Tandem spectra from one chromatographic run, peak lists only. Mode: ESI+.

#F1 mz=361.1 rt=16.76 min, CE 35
strong (>30%): 341.2 343.2
medium (5-30%): 227.2 342.4 344.2
weak (<5%): 323.2

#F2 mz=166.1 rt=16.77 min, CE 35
strong (>30%): 120.1
weak (<5%): 149.0

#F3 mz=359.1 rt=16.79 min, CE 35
strong (>30%): 339.2 341.2
medium (5-30%): 342.2
weak (<5%): 225.1

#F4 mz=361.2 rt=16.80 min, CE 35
strong (>30%): 341.2 343.3
medium (5-30%): 344.3
weak (<5%): 227.2 317.3 342.3

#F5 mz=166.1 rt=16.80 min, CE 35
strong (>30%): 120.1
weak (<5%): 149.0

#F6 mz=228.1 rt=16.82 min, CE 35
strong (>30%): 210.0
medium (5-30%): 182.1 186.9 211.1
weak (<5%): 183.1 207.1

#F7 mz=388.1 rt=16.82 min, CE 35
strong (>30%): 120.1 212.2 296.1 370.1
medium (5-30%): 211.6 278.1 342.3 352.2 369.4
weak (<5%): 181.1 226.2 343.2 344.2 347.2 355.2 367.2 371.1 378.4

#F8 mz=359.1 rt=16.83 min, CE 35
strong (>30%): 339.2 341.1
medium (5-30%): 342.1
weak (<5%): 225.2

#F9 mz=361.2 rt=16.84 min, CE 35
strong (>30%): 341.1
medium (5-30%): 317.2 343.2 344.3
weak (<5%): 227.1 342.5

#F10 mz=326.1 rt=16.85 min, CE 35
strong (>30%): 291.0
medium (5-30%): 231.0 248.9 273.0 290.4 305.1
weak (<5%): 105.0 292.0

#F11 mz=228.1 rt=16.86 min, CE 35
strong (>30%): 210.1
medium (5-30%): 182.0 186.9

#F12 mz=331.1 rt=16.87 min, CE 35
strong (>30%): 287.2
medium (5-30%): 245.2 271.2
weak (<5%): 227.2 269.3

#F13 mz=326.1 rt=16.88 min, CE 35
strong (>30%): 290.9
medium (5-30%): 231.0 249.1 273.1 292.0
weak (<5%): 105.1 127.1 248.4

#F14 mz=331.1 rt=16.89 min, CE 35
strong (>30%): 287.2
medium (5-30%): 245.2 271.2
weak (<5%): 227.2 269.2

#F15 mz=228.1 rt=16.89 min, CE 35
strong (>30%): 210.1
medium (5-30%): 182.1
weak (<5%): 186.9

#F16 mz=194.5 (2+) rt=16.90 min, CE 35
strong (>30%): 174.0 182.8
medium (5-30%): 138.1
weak (<5%): 191.8

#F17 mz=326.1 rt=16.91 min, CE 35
strong (>30%): 291.0
medium (5-30%): 231.0 249.0 273.1
weak (<5%): 104.9 248.4 292.0

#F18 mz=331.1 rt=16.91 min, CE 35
strong (>30%): 287.3
medium (5-30%): 245.2 271.2
weak (<5%): 227.2 269.3

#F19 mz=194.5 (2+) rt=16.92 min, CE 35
strong (>30%): 174.1 182.9
medium (5-30%): 138.1

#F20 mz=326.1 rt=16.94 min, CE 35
strong (>30%): 290.9
medium (5-30%): 231.0 249.0 273.0
weak (<5%): 105.0 127.1 248.4 292.1

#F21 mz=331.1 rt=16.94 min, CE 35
strong (>30%): 287.1
medium (5-30%): 245.2 271.1
weak (<5%): 227.2 269.2

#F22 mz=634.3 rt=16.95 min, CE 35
strong (>30%): 616.4
medium (5-30%): 340.3 407.5 432.2 457.3 495.4 496.5 499.6 501.5 503.5 512.7 534.2 546.8 552.9 570.4 590.1 598.8 614.4

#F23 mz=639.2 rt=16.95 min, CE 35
strong (>30%): 331.2 373.3 551.3
medium (5-30%): 287.2 347.2 436.1 484.1 485.1 509.2 550.6 553.3 579.0 595.2 620.2 621.2
weak (<5%): 483.0 507.4 629.7

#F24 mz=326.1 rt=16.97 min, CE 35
strong (>30%): 290.9
medium (5-30%): 231.0 249.0 273.0
weak (<5%): 104.9 292.0

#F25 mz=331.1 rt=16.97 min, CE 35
strong (>30%): 287.2
medium (5-30%): 245.1 271.1
weak (<5%): 227.1

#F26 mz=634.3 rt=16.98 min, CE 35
strong (>30%): 302.5 321.2 326.1 432.4 501.1 502.2 520.0 534.3 559.3 570.3 583.2 589.4 590.3 591.6 613.2 614.3 615.6 616.3

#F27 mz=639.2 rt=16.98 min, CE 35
strong (>30%): 331.1 373.2 551.2
medium (5-30%): 347.3 477.2 484.2 485.0 509.2 533.6 550.6 553.2 579.3 595.2 620.7 621.4
weak (<5%): 305.2 328.9 463.4

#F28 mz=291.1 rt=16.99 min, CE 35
strong (>30%): 127.0 231.0 273.1
medium (5-30%): 188.2 245.1 271.2 274.3 275.3
weak (<5%): 189.1 219.0 233.2 248.2 255.2 260.5 261.3 262.4 276.3 282.1

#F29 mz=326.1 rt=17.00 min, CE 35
strong (>30%): 291.0
medium (5-30%): 231.0 249.0 273.1
weak (<5%): 105.1 127.0 292.0

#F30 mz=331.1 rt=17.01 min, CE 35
strong (>30%): 287.2
medium (5-30%): 245.2
weak (<5%): 227.2 271.2

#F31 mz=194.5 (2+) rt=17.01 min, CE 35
strong (>30%): 174.1 182.8
medium (5-30%): 138.1

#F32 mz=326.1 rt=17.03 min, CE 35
strong (>30%): 291.0
medium (5-30%): 231.0 248.9 273.1 290.4 292.1
weak (<5%): 105.1 127.1

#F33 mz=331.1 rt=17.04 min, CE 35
strong (>30%): 287.2
medium (5-30%): 245.1 271.1
weak (<5%): 227.2

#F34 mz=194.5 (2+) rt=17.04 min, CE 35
strong (>30%): 138.1 174.1 182.9
weak (<5%): 135.1 153.0

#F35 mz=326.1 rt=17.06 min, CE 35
strong (>30%): 290.9
medium (5-30%): 230.9 249.0 273.0 292.0
weak (<5%): 105.0 127.0 307.3 308.3

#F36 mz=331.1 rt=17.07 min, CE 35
strong (>30%): 287.2
medium (5-30%): 245.2 271.1
weak (<5%): 227.1 285.1 311.1 313.2

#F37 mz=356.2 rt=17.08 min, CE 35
strong (>30%): 231.1 303.1 320.8 338.9
medium (5-30%): 213.0 248.9 302.4 338.3
weak (<5%): 105.0 127.1 158.1 175.3 181.1 199.0 285.2 337.4

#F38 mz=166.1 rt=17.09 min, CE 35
strong (>30%): 120.0
weak (<5%): 124.0 149.1

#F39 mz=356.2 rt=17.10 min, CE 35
strong (>30%): 231.0 302.9 321.0 338.8
medium (5-30%): 175.2 181.1 213.0 248.9 320.3 337.2
weak (<5%): 127.0 158.1 198.9 232.1 285.0 304.0 322.0 340.1

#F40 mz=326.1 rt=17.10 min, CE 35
strong (>30%): 290.9
medium (5-30%): 231.0 249.1 273.1
weak (<5%): 105.0 127.2 248.4 308.3

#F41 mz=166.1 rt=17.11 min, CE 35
strong (>30%): 120.0
medium (5-30%): 149.1
weak (<5%): 124.1

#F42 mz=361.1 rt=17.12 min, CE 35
strong (>30%): 317.2
weak (<5%): 275.2 343.1

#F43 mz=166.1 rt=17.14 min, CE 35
strong (>30%): 120.1
medium (5-30%): 149.0

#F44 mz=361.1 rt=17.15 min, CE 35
strong (>30%): 317.2
weak (<5%): 275.2 299.2 343.2

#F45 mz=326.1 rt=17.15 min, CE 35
strong (>30%): 291.1
medium (5-30%): 230.9 249.0 273.0 290.5 308.2
weak (<5%): 105.0 126.9 248.4 266.2 281.3 306.2 309.2 317.0

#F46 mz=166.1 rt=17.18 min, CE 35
strong (>30%): 120.1
weak (<5%): 124.1 149.1

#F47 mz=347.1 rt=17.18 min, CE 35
strong (>30%): 329.3
medium (5-30%): 347.1

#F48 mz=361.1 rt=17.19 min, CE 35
strong (>30%): 317.2
medium (5-30%): 343.1
weak (<5%): 275.3 281.2 299.2 341.2 344.2

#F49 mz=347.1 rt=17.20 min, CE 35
strong (>30%): 329.2
medium (5-30%): 328.4 330.2 347.2

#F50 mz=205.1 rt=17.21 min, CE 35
strong (>30%): 188.1

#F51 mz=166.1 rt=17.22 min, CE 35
strong (>30%): 120.1
weak (<5%): 124.0 149.1

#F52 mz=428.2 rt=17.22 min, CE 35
strong (>30%): 289.1 307.2
medium (5-30%): 184.1 245.2 382.2 410.3
weak (<5%): 124.2 138.2 166.2 268.9 287.2 305.1 364.3 365.3 384.4 392.2 411.1

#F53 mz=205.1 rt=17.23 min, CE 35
strong (>30%): 188.1
medium (5-30%): 189.1

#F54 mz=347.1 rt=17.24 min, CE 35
strong (>30%): 329.2
medium (5-30%): 347.1

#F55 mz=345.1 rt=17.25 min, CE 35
strong (>30%): 327.2
medium (5-30%): 345.2

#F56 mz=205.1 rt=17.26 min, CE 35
strong (>30%): 188.1
medium (5-30%): 189.1

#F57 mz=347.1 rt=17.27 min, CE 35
strong (>30%): 329.2
medium (5-30%): 347.2

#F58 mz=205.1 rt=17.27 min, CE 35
strong (>30%): 189.0

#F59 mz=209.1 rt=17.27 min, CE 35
strong (>30%): 192.1
medium (5-30%): 149.1 150.2
weak (<5%): 167.2

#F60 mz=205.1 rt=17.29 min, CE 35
strong (>30%): 188.1
medium (5-30%): 189.0

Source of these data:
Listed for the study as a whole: Medicago truncatula, blank sample
Mass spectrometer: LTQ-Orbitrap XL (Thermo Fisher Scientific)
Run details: treatment: 18O-labeled; cultivar: Jemalong A17; organism: Medicago truncatula; tissue: shoot
Project: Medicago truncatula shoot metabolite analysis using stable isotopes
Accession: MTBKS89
